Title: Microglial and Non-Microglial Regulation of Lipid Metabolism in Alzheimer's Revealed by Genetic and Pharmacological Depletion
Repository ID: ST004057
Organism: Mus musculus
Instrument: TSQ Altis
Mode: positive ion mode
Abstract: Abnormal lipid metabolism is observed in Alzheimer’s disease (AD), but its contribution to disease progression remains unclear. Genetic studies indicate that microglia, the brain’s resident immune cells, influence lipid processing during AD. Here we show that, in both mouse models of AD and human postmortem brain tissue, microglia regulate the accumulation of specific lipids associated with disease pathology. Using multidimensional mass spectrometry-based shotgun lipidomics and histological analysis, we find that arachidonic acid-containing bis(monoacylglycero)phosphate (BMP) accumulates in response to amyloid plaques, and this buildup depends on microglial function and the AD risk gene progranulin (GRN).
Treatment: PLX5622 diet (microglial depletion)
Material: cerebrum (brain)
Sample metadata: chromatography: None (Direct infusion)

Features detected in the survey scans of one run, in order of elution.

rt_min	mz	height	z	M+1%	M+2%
0.94	710.3	8.9e5	-	-	-
0.94	745.3	3.5e5	-	-	-
0.94	884.7	3.4e5	-	-	-
0.94	871.8	2.7e5	-	-	-
0.94	941.2	2.6e5	-	-	-
0.94	998.6	2.4e5	-	-	-
0.94	988.2	2.3e5	-	-	-
0.94	961.1	2.2e5	-	-	-
0.94	984.4	2.0e5	-	-	-
0.94	684.7	1.5e5	-	-	-
0.94	600.9	1.3e5	-	-	-
0.95	875.7	2.6e5	-	-	-
0.95	949.8	2.5e5	-	-	-
0.95	676.8	2.4e5	-	-	-
0.95	991.6	2.2e5	-	-	-
0.96	876.5	3.9e5	-	-	-
0.96	971.2	3.3e5	-	-	-
0.96	911.0	2.4e5	-	-	-
0.96	920.0	2.4e5	-	-	-
0.98	748.8	8.2e5	-	-	-
0.98	898.5	3.6e5	-	-	-
0.98	867.5	2.8e5	-	-	-
0.98	986.4	2.7e5	-	-	-
0.98	883.2	2.4e5	-	-	-
0.98	625.0	2.4e5	-	-	-
0.98	715.2	2.1e5	-	-	-
0.98	954.7	2.0e5	-	-	-
0.98	966.1	1.5e5	-	-	-
0.99	862.5	2.9e5	-	-	-
0.99	906.7	2.8e5	-	-	-
0.99	923.7	2.6e5	-	-	-
0.99	983.2	2.3e5	-	-	-
0.99	975.8	2.2e5	-	-	-
0.99	952.7	1.8e5	-	-	-
1.00	843.8	4.1e5	-	-	-
1.00	915.1	3.1e5	-	-	-
1.00	825.0	3.0e5	-	-	-
1.00	929.7	2.9e5	-	-	-
1.00	905.3	2.7e5	-	-	-
1.00	949.5	2.2e5	-	-	-
1.00	957.1	1.8e5	-	-	-
1.00	602.8	1.8e5	-	-	-
1.00	609.5	1.6e5	-	-	-
1.02	931.8	2.5e5	-	-	-
1.02	967.2	2.3e5	-	-	-
1.02	955.4	1.8e5	-	-	-
1.03	967.9	2.6e5	-	-	-
1.03	732.9	2.4e5	-	-	-
1.03	992.4	2.4e5	-	-	-
1.03	963.7	2.2e5	-	-	-
1.03	658.5	2.0e5	-	-	-
1.03	642.9	1.4e5	-	-	-
1.04	721.7	3.0e5	-	-	-
1.04	956.6	2.9e5	-	-	-
1.04	976.9	2.6e5	-	-	-
1.06	864.8	3.2e5	-	-	-
1.06	687.9	2.8e5	-	-	-
1.06	936.0	2.6e5	-	-	-
1.06	984.0	2.3e5	-	-	-
1.06	632.2	1.7e5	-	-	-
1.06	651.0	1.4e5	-	-	-
1.06	608.4	1.2e5	-	-	-
1.07	993.2	1.9e5	-	-	-
1.07	611.5	1.3e5	-	-	-
1.08	865.2	2.9e5	-	-	-
1.08	963.3	2.4e5	1	93	-
1.08	892.2	2.3e5	-	-	-
1.08	878.4	2.3e5	-	-	-
1.08	657.8	2.0e5	-	-	-
1.08	677.7	2.0e5	-	-	-
1.08	609.1	1.6e5	-	-	-
1.10	710.8	8.4e5	-	-	-
1.10	690.2	2.7e5	-	-	-
1.10	912.8	2.7e5	-	-	-
1.10	969.8	2.6e5	-	-	-
1.11	922.9	2.4e5	-	-	-
1.11	665.1	1.0e5	-	-	-
1.12	749.3	8.1e5	-	-	-
1.12	915.5	2.6e5	-	-	-
1.12	691.6	2.6e5	-	-	-
1.12	952.3	2.4e5	-	-	-
1.12	994.4	2.2e5	-	-	-
1.12	877.4	2.2e5	-	-	-
1.12	627.1	1.6e5	-	-	-
1.12	614.2	1.3e5	-	-	-
1.12	610.0	1.2e5	-	-	-
1.12	655.9	1.2e5	-	-	-
1.14	860.9	3.1e5	-	-	-
1.14	943.2	2.7e5	-	-	-
1.14	911.9	2.7e5	-	-	-
1.14	926.2	2.7e5	-	-	-
1.14	956.0	2.6e5	-	-	-
1.14	965.3	2.5e5	-	-	-
1.14	968.2	2.5e5	-	-	-
1.14	949.1	2.3e5	-	-	-
1.14	982.9	2.2e5	-	-	-
1.14	715.1	2.2e5	-	-	-
1.14	925.4	1.8e5	-	-	-
1.14	641.3	1.7e5	-	-	-
1.15	871.3	3.1e5	1	60	-
1.15	882.1	2.6e5	-	-	-
1.15	997.7	2.4e5	-	-	-
1.15	881.3	2.4e5	-	-	-
1.15	972.5	2.3e5	-	-	-
1.15	646.9	1.8e5	-	-	-
1.16	712.0	3.5e5	-	-	-
1.16	706.5	2.7e5	-	-	-
1.16	869.0	2.5e5	-	-	-
1.16	974.8	2.4e5	-	-	-
1.16	959.2	2.4e5	1	81	-
1.16	987.9	2.4e5	-	-	-
1.16	960.1	2.2e5	-	-	-
1.16	662.5	1.8e5	-	-	-
1.16	609.6	1.1e5	-	-	-
1.18	633.7	2.8e5	-	-	-
1.18	719.7	2.7e5	-	-	-
1.18	917.3	2.7e5	-	-	-
1.18	621.3	2.6e5	-	-	-
1.18	945.4	2.6e5	-	-	-
1.18	947.7	2.2e5	1	74	-
1.18	993.3	2.2e5	-	-	-
1.18	659.6	2.2e5	-	-	-
1.18	618.4	1.7e5	-	-	-
1.19	733.9	2.9e5	-	-	-
1.19	863.7	2.6e5	-	-	-
1.19	925.8	2.4e5	-	-	-
1.19	938.5	2.4e5	-	-	-
1.19	973.9	2.3e5	-	-	-
1.19	940.2	2.2e5	-	-	-
1.19	626.6	1.7e5	-	-	-
1.20	730.6	6.5e5	-	-	-
1.20	898.1	3.3e5	-	-	-
1.20	924.2	2.8e5	-	-	-
1.20	688.6	2.5e5	-	-	-
1.20	997.3	2.4e5	-	-	-
1.20	668.4	2.4e5	-	-	-
1.20	976.1	2.4e5	-	-	-
1.20	935.2	2.4e5	-	-	-
1.20	990.9	2.2e5	1	97	-
1.20	613.4	2.1e5	-	-	-
1.20	990.1	2.0e5	-	-	-
1.20	612.5	1.5e5	-	-	-
1.20	642.3	1.5e5	-	-	-
1.22	850.9	4.8e5	-	-	-
1.22	856.6	4.0e5	-	-	-
1.22	873.7	3.4e5	-	-	-
1.22	905.3	3.3e5	-	-	-
1.22	882.6	3.0e5	-	-	-
1.22	866.7	2.7e5	-	-	-
1.22	931.7	2.7e5	-	-	-
1.22	959.7	2.5e5	-	-	-
1.22	985.7	2.4e5	-	-	-
1.22	881.1	2.3e5	-	-	-
1.22	663.2	1.8e5	-	-	-
1.22	617.4	1.7e5	-	-	-
1.23	748.9	8.2e5	1	31	-
1.23	899.6	5.4e5	-	-	-
1.23	897.3	3.3e5	-	-	-
1.23	947.1	2.4e5	-	-	-
1.23	885.5	2.4e5	-	-	-
1.23	972.1	2.0e5	-	-	-
1.24	896.8	3.5e5	-	-	-
1.24	717.4	3.1e5	-	-	-
1.24	601.6	2.9e5	-	-	-
1.24	970.7	2.8e5	-	-	-
1.24	927.1	2.7e5	-	-	-
1.24	875.4	2.7e5	-	-	-
1.24	919.0	2.7e5	-	-	-
1.24	904.3	2.5e5	-	-	-
1.24	957.2	2.2e5	-	-	-
1.24	989.2	2.2e5	-	-	-
1.24	937.8	2.2e5	-	-	-
1.24	988.4	2.0e5	-	-	-
1.24	660.6	1.9e5	-	-	-
1.26	746.7	1.0e6	-	-	-
1.26	716.6	3.2e5	-	-	-
1.26	707.2	2.5e5	-	-	-
1.26	867.7	2.5e5	-	-	-
1.26	979.8	2.4e5	-	-	-
1.26	870.0	2.3e5	-	-	-
1.26	955.0	2.2e5	-	-	-
1.26	885.2	2.1e5	-	-	-
1.26	617.1	2.0e5	-	-	-
1.26	627.1	1.7e5	-	-	-
1.26	638.8	1.6e5	-	-	-
1.26	620.4	1.3e5	-	-	-
1.27	750.5	8.7e5	-	-	-
1.27	745.4	3.8e5	-	-	-
1.27	934.1	2.9e5	-	-	-
1.27	981.4	2.6e5	-	-	-
1.27	891.5	2.6e5	-	-	-
1.27	967.8	2.4e5	-	-	-
1.27	954.2	2.3e5	-	-	-
1.27	936.5	1.9e5	-	-	-
1.27	661.0	1.8e5	-	-	-
1.27	907.2	1.8e5	-	-	-
1.27	664.5	1.7e5	-	-	-
1.27	606.2	1.1e5	-	-	-
1.28	897.6	4.6e5	-	-	-
1.28	990.6	2.9e5	-	-	-
1.28	880.3	2.8e5	-	-	-
1.28	949.6	2.5e5	-	-	-
1.28	892.2	2.5e5	-	-	-
1.28	941.2	2.3e5	1	90	-
1.28	686.0	1.8e5	-	-	-
1.28	649.0	1.7e5	-	-	-
1.28	622.7	1.1e5	-	-	-
1.30	951.9	3.3e5	-	-	-
1.30	874.1	3.0e5	-	-	-
1.30	984.6	2.5e5	-	-	-
1.30	895.0	2.5e5	-	-	-
1.30	948.1	2.4e5	-	-	-
1.30	845.2	2.3e5	-	-	-
1.30	658.1	1.8e5	-	-	-
1.30	649.5	1.7e5	-	-	-
1.30	619.8	1.7e5	-	-	-
1.30	650.0	1.3e5	-	-	-
1.31	852.7	3.4e5	-	-	-
1.31	861.7	3.0e5	-	-	-
1.31	973.5	2.4e5	-	-	-
1.31	968.4	2.3e5	-	-	-
1.31	972.4	2.3e5	-	-	-
1.31	932.7	2.2e5	-	-	-
1.31	976.2	2.1e5	-	-	-
1.31	662.0	1.8e5	-	-	-
1.32	826.8	4.2e5	-	-	-
1.32	831.1	3.7e5	-	-	-
1.32	946.3	2.8e5	-	-	-
1.32	720.9	2.6e5	-	-	-
1.32	909.6	2.4e5	-	-	-
1.32	973.9	2.3e5	-	-	-
1.32	983.5	2.3e5	-	-	-
1.32	864.0	1.9e5	-	-	-
1.32	615.1	1.9e5	-	-	-
1.34	691.0	3.5e5	-	-	-
1.34	922.5	2.9e5	-	-	-
1.34	869.0	2.7e5	-	-	-
1.34	969.3	2.4e5	-	-	-
1.34	887.5	2.4e5	-	-	-
1.34	965.9	2.4e5	-	-	-
1.34	624.8	2.2e5	-	-	-
1.34	883.3	2.2e5	-	-	-
1.34	980.8	2.1e5	-	-	-
1.34	614.5	1.7e5	-	-	-
1.35	878.6	3.3e5	-	-	-
1.35	880.6	2.9e5	-	-	-
1.35	962.5	2.2e5	-	-	-
1.35	659.3	1.8e5	-	-	-
1.35	636.5	1.5e5	-	-	-
1.36	877.6	3.3e5	-	-	-
1.36	971.7	2.3e5	-	-	-
1.36	604.0	1.7e5	-	-	-
1.36	612.4	1.0e5	-	-	-
1.38	975.4	2.3e5	-	-	-
1.38	979.4	2.1e5	-	-	-
1.38	959.5	2.0e5	-	-	-
1.39	983.8	2.2e5	-	-	-
1.39	644.5	1.7e5	-	-	-
1.40	717.1	3.1e5	-	-	-
1.40	971.2	2.5e5	-	-	-
1.40	859.1	2.2e5	-	-	-
1.40	948.7	2.2e5	-	-	-
1.42	653.2	4.5e5	-	-	-
1.42	837.3	3.3e5	-	-	-
1.42	716.2	3.0e5	-	-	-
1.42	917.7	2.3e5	-	-	-
1.42	661.5	2.3e5	-	-	-
1.42	995.3	2.2e5	-	-	-
1.42	977.9	1.7e5	-	-	-
1.42	666.5	1.7e5	-	-	-
1.43	914.0	5.1e5	-	-	-
1.43	893.1	2.7e5	-	-	-
1.43	931.8	2.5e5	-	-	-
1.43	873.2	2.4e5	-	-	-
1.43	933.6	2.3e5	-	-	-
1.43	641.6	1.8e5	-	-	-
1.44	901.8	2.8e5	-	-	-
1.44	985.2	2.5e5	-	-	-
1.44	991.0	2.5e5	-	-	-
1.44	919.4	2.4e5	-	-	-
1.44	928.3	2.3e5	-	-	-
1.44	924.0	2.1e5	-	-	-
1.46	746.3	6.1e5	-	-	-
1.46	953.1	2.3e5	-	-	-
1.46	672.3	2.0e5	-	-	-
1.46	620.1	1.3e5	-	-	-
1.47	903.1	2.6e5	-	-	-
1.47	629.3	2.6e5	-	-	-
1.47	998.1	2.1e5	-	-	-
1.47	656.4	1.8e5	-	-	-
1.47	864.9	1.8e5	-	-	-
1.47	609.4	1.7e5	-	-	-
1.47	668.2	1.6e5	-	-	-
1.47	670.1	1.5e5	-	-	-
1.47	613.0	1.4e5	-	-	-
1.48	975.8	2.3e5	-	-	-
1.48	668.7	1.7e5	-	-	-
1.48	670.8	1.5e5	-	-	-
1.50	902.5	3.1e5	-	-	-
1.50	888.8	2.8e5	1	83	-
1.50	937.6	2.7e5	-	-	-
1.50	909.1	2.3e5	-	-	-
1.50	988.2	2.2e5	-	-	-
1.50	649.0	1.9e5	-	-	-
1.50	962.2	1.9e5	-	-	-
1.50	606.9	1.4e5	-	-	-
1.50	605.8	1.3e5	-	-	-
1.51	828.0	4.1e5	-	-	-
1.51	928.7	2.5e5	-	-	-
1.51	987.7	2.4e5	-	-	-
1.51	925.0	2.2e5	-	-	-
1.51	935.1	2.0e5	-	-	-
1.51	659.1	1.9e5	-	-	-
1.52	745.2	3.8e5	-	-	-
1.52	621.1	2.7e5	-	-	-
1.52	964.9	2.6e5	-	-	-
1.52	966.9	2.2e5	-	-	-
1.52	993.0	2.1e5	-	-	-
1.52	933.0	2.1e5	-	-	-
1.52	963.0	2.1e5	-	-	-
1.52	637.0	1.7e5	-	-	-
1.52	626.8	1.2e5	-	-	-
1.54	912.5	3.0e5	-	-	-
1.54	942.0	2.6e5	-	-	-
1.54	875.0	2.4e5	-	-	-
1.54	862.2	2.4e5	-	-	-
1.54	997.0	2.3e5	-	-	-
1.54	890.9	2.1e5	-	-	-
1.54	982.6	2.1e5	-	-	-
1.54	888.0	2.0e5	-	-	-
1.54	658.5	1.6e5	-	-	-
1.55	732.7	3.8e5	-	-	-
1.55	687.7	3.1e5	-	-	-
1.55	889.2	2.5e5	-	-	-
1.55	968.6	2.2e5	-	-	-
1.55	974.3	2.0e5	-	-	-
1.55	979.8	2.0e5	-	-	-
1.55	660.0	1.8e5	-	-	-
1.55	638.1	1.5e5	-	-	-
1.55	664.9	1.5e5	-	-	-
1.55	640.1	1.4e5	-	-	-
1.56	704.2	3.6e5	-	-	-
1.56	717.6	3.1e5	-	-	-
1.56	712.0	2.7e5	-	-	-
1.56	963.6	2.6e5	-	-	-
1.56	910.5	2.3e5	-	-	-
1.56	866.9	2.3e5	-	-	-
1.56	921.3	2.3e5	1	80	-
1.56	986.2	2.2e5	-	-	-
1.56	981.5	2.1e5	-	-	-
1.56	666.9	1.3e5	-	-	-
1.56	608.8	1.1e5	-	-	-
1.58	860.7	4.2e5	-	-	-
1.58	907.2	2.5e5	-	-	-
1.58	994.8	2.3e5	-	-	-
1.58	915.5	2.1e5	-	-	-
1.58	959.1	2.0e5	-	-	-
1.58	602.0	1.9e5	-	-	-
1.58	666.1	1.3e5	-	-	-
1.59	984.9	2.5e5	-	-	-
1.59	603.1	2.1e5	-	-	-
1.59	646.3	1.8e5	-	-	-
1.59	650.8	1.5e5	-	-	-
1.59	640.9	1.5e5	-	-	-
1.59	618.2	1.1e5	-	-	-
1.60	746.6	1.2e6	-	-	-
1.60	745.5	5.0e5	-	-	-
1.60	906.2	1.8e5	-	-	-
1.60	613.8	1.4e5	-	-	-
1.60	640.6	1.3e5	-	-	-
1.62	733.3	3.1e5	-	-	-
1.62	868.8	2.7e5	-	-	-
1.62	886.2	2.3e5	-	-	-
1.62	977.5	2.3e5	-	-	-
1.62	918.3	2.3e5	-	-	-
1.62	652.6	2.1e5	-	-	-
1.63	821.4	3.5e5	-	-	-
1.63	871.2	3.0e5	-	-	-
1.63	689.6	2.7e5	-	-	-
1.63	895.9	2.6e5	-	-	-
1.63	986.7	2.4e5	-	-	-
1.63	964.0	2.4e5	-	-	-
1.63	926.1	2.4e5	-	-	-
1.63	982.9	2.0e5	-	-	-
1.63	706.1	2.0e5	-	-	-
1.63	998.9	1.9e5	-	-	-
1.63	677.6	1.9e5	-	-	-
1.63	628.2	1.5e5	-	-	-
1.63	635.0	1.4e5	-	-	-
1.64	730.2	4.0e5	-	-	-
1.64	720.5	2.8e5	-	-	-
1.64	973.1	2.0e5	-	-	-
1.66	962.6	2.4e5	-	-	-
1.66	922.7	2.0e5	-	-	-
1.66	945.3	1.9e5	-	-	-
1.67	852.3	3.1e5	-	-	-
1.67	886.5	2.4e5	-	-	-
1.68	930.0	3.1e5	-	-	-
1.68	729.2	2.7e5	-	-	-
1.68	609.2	1.4e5	-	-	-
